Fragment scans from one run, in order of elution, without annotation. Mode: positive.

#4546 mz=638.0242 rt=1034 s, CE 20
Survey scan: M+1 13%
strong (>30%): 269.005 433.012 515.016
medium (5-30%): 187.001 597.019 104.996 351.009 434.014 516.021 270.008

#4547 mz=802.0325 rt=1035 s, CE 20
strong (>30%): 515.017 433.013 269.004 597.018
medium (5-30%): 679.024 516.017 761.031 351.010 187.000 434.015 598.027 517.018

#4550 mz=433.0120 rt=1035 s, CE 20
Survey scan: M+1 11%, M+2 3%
strong (>30%): 104.996 269.004 187.000
weak (<5%): 270.008 188.004

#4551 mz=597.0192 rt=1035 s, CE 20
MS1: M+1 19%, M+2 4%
strong (>30%): 269.005 433.013 515.016
medium (5-30%): 187.001 104.996 351.008 270.008 597.022 434.016
weak (<5%): 516.020

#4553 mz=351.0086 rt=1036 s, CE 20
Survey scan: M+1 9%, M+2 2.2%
strong (>30%): 104.996 187.000
medium (5-30%): 269.004

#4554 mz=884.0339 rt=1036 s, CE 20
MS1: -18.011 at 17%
strong (>30%): 515.015 433.012 597.019 269.004 679.024
medium (5-30%): 843.033 761.033 516.020 844.032 351.010 598.023

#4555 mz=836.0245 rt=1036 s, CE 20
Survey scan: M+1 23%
strong (>30%): 515.014 433.012 269.005 679.027 597.021
medium (5-30%): 501.001 761.030 829.010 434.016 516.020 665.008 418.995 351.008 583.003

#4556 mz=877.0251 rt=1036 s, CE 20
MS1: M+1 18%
strong (>30%): 515.017 433.012 269.004 597.017 500.998
medium (5-30%): 679.029 843.029 761.030 665.012 516.020 747.021 829.010 583.007

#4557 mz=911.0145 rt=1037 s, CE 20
strong (>30%): 515.018 433.014 597.017 500.998 911.026 269.006
medium (5-30%): 665.006 747.013 679.020 583.005 829.015 516.017 418.996

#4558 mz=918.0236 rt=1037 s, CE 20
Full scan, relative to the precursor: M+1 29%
strong (>30%): 515.016 433.013 269.004 679.024
medium (5-30%): 597.018 501.003 761.032 843.032 829.014 665.012 582.998 418.996 434.016 911.030 516.023 351.008

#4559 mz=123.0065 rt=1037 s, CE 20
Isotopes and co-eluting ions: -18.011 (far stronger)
strong (>30%): 81.035

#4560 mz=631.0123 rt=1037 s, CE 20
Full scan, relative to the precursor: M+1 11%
strong (>30%): 269.004 433.012 515.015
medium (5-30%): 187.000 500.998 104.996 254.989 418.996 351.008 597.020 270.008 583.004 516.020
weak (<5%): 434.013 383.095 502.001 336.992

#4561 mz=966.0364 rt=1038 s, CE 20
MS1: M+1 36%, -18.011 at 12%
strong (>30%): 515.015 843.027 433.011 679.018 597.019 269.003
medium (5-30%): 761.023 925.030 516.017

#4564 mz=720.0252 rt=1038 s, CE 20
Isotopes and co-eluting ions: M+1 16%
strong (>30%): 515.016 269.004 433.011
medium (5-30%): 597.018 679.022 187.001 351.008 516.018 434.016 104.996 270.008
weak (<5%): 598.022 680.024 517.022

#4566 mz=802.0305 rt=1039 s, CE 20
strong (>30%): 515.017 433.012 269.004 597.022
medium (5-30%): 679.022 516.022 761.029 351.008 187.001 434.017 270.007 598.022 517.019
weak (<5%): 762.028 680.030

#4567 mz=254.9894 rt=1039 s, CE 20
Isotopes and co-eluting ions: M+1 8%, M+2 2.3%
strong (>30%): 104.996
medium (5-30%): 90.980
weak (<5%): 187.000 172.985

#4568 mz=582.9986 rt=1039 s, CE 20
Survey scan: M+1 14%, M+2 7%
strong (>30%): 269.004 187.000 254.988
medium (5-30%): 433.013 501.001 418.995 104.996 515.017 270.007 351.008
weak (<5%): 583.006 172.984 502.000 419.999 434.015

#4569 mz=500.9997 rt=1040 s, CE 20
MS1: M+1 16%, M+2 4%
strong (>30%): 269.005 187.000 104.996 254.988 418.996
medium (5-30%): 433.013 351.008 172.984 336.992 270.008 501.000 188.004
weak (<5%): 90.980 419.998

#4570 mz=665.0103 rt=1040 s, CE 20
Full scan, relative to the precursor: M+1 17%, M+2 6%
strong (>30%): 269.004 500.999 515.015 433.012
medium (5-30%): 418.995 254.988 665.008 351.009 187.000 502.004 583.002 104.996 516.022 270.008 336.991
weak (<5%): 434.016 597.013

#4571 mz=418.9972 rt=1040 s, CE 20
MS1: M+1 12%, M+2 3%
strong (>30%): 104.996 187.000 269.005 254.988
medium (5-30%): 172.985 90.980

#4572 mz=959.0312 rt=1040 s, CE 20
strong (>30%): 515.015 433.013 597.022 679.023 843.033 761.027
medium (5-30%): 269.004 829.014 501.001 747.002 665.008 925.031 516.022

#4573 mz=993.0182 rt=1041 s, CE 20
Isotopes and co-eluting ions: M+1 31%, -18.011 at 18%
strong (>30%): 515.013 993.021 665.009 829.010 679.024 433.013 597.016 747.012 500.993
medium (5-30%): 843.026 583.007 269.004 911.021 516.015

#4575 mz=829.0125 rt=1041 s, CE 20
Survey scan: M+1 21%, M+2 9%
strong (>30%): 515.015 433.012 829.018 500.998 665.010 269.004
medium (5-30%): 418.998 679.029 583.005 597.018 516.023 351.008 747.016 502.003 666.012 254.988 434.015 761.025

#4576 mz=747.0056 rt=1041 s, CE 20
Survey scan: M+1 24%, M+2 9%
strong (>30%): 269.004 433.012 515.016 583.004 501.002 418.998 597.019
medium (5-30%): 747.012 665.009 351.010 254.990 187.001 434.016 584.008 516.020 502.005 598.030 336.994 679.022 270.008 420.001

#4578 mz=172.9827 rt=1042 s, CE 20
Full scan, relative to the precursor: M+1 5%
strong (>30%): 104.996 90.981 70.068
medium (5-30%): 116.075

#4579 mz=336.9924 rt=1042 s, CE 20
strong (>30%): 104.996
medium (5-30%): 187.001 90.980 254.989 172.985 269.004

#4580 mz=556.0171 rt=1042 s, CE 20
strong (>30%): 269.004 187.001 433.012 104.996 515.015
medium (5-30%): 351.009 270.008
weak (<5%): 434.016 516.019

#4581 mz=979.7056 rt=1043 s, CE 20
strong (>30%): 515.015 433.010 679.022 597.023 843.044
medium (5-30%): 269.003

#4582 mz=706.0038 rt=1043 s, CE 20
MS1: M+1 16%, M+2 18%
strong (>30%): 269.004 433.013 515.015
medium (5-30%): 187.001 418.995 501.001 597.016 351.008 104.997 516.021 679.026 254.990

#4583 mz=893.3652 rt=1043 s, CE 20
strong (>30%): 515.015 433.013 269.005 597.023
medium (5-30%): 843.030 679.023 516.020 761.024

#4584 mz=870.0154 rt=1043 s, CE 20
strong (>30%): 515.018 433.014 269.004 597.026 679.020
medium (5-30%): 761.027 843.031 351.010 665.011 516.014 501.002

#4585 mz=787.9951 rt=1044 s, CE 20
strong (>30%): 515.018 269.004 433.013
medium (5-30%): 679.026 597.019 501.003 187.000 761.032 516.021 351.008 434.015 418.998 583.008

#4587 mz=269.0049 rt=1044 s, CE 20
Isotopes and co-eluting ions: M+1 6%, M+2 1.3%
strong (>30%): 104.996
medium (5-30%): 187.001 106.000

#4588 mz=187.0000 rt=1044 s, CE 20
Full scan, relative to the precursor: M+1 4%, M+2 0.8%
strong (>30%): 104.996

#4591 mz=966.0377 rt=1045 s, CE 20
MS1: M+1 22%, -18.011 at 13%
strong (>30%): 515.014 433.012 679.024 597.018 843.032
medium (5-30%): 761.025 269.004 925.029 516.018 680.019 844.040 762.031 926.038 434.016 598.026 966.043

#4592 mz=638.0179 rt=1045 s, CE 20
strong (>30%): 269.004 433.012 515.016
medium (5-30%): 187.000 104.996 597.017 351.008 516.018 270.009 434.017

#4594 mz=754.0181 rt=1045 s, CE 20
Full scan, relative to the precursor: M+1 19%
strong (>30%): 269.004 515.015 433.012 501.000 597.019
medium (5-30%): 679.024 351.008 187.001 418.994 516.018 583.006 665.005 254.990 434.016 270.008 747.012 104.997
weak (<5%): 598.031

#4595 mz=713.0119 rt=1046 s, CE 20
strong (>30%): 269.004 515.017 433.013
medium (5-30%): 501.000 187.001 418.997 597.019 351.008 254.988 516.020 583.004 679.028 434.014 104.996 665.005 270.009
weak (<5%): 517.019 502.002

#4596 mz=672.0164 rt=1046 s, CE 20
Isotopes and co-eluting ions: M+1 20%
strong (>30%): 269.004 433.012 515.016
medium (5-30%): 501.000 187.001 418.997 351.008 104.996 254.988 597.018 665.010 516.020 434.015 270.008 583.002
weak (<5%): 502.006

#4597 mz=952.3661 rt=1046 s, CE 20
strong (>30%): 515.014 433.012 597.019 269.004 679.028
medium (5-30%): 843.031 761.030 516.016

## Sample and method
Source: Homo sapiens
MS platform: Bruker Impact II QqTOF
Run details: material: serum; method: HILIC; SeQuant ZIC-pHILIC Column; Bruker Impact II QqTOF; clinical group: decompensated NAFLD-related cirrhosis; chromatography: HILIC; SeQuant ZIC-pHILIC Column
Dataset: Cirrhosis-related metabolomics study
Repository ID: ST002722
